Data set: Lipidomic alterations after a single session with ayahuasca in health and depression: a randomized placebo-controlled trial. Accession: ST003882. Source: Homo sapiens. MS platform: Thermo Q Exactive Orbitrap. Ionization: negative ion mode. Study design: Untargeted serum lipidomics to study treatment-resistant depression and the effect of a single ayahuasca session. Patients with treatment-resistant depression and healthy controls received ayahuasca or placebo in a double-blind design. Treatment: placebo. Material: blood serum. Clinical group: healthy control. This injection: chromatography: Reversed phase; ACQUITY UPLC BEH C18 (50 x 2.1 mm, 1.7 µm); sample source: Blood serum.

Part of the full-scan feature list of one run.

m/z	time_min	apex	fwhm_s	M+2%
292.8916	10.59	2.3e6	40	-
414.8868	10.59	1.0e6	44	-
453.2891	10.59	8.0e5	30	-
270.9261	10.60	9.9e5	51	-
210.9317	10.60	8.5e5	44	-
228.0403	10.60	6.8e5	105	-
451.4521	10.60	6.2e5	13	-
443.2596	10.61	7.1e6	45	-
220.9959	10.61	2.0e6	166	-
669.2959	10.61	9.8e5	35	-
314.9279	10.62	2.3e6	42	-
692.3378	10.62	9.4e5	23	-
394.9799	10.62	5.3e5	53	-
516.9353	10.62	4.8e5	40	-
236.9923	10.64	3.0e6	57	-
352.9291	10.64	2.5e6	50	-
664.3212	10.64	1.8e6	20	-
219.0069	10.64	1.1e6	77	-
448.9969	10.64	5.4e5	27	-
381.0092	10.65	5.3e6	120	-
519.2791	10.65	2.8e6	47	-
565.3781	10.65	2.5e6	28	-
666.3183	10.65	1.0e6	17	-
360.9767	10.65	5.6e5	33	-
551.3628	10.65	5.5e5	18	-
412.9505	10.65	4.7e5	40	-
687.3639	10.66	9.9e6	20	30
690.3380	10.66	3.7e6	21	-
605.4799	10.66	2.6e6	6	11
418.9132	10.66	7.3e5	42	-
217.0137	10.66	5.5e5	15	-
141.0226	10.66	5.5e5	33	-
608.4533	10.66	5.1e5	6	-
146.9660	10.67	4.3e6	28	-
627.3423	10.67	3.5e6	20	35
318.9954	10.67	8.7e5	47	-
143.0211	10.67	6.6e5	53	-
581.4343	10.67	6.4e5	5	-
663.3196	10.68	3.9e6	20	-
665.3171	10.68	2.0e6	19	-
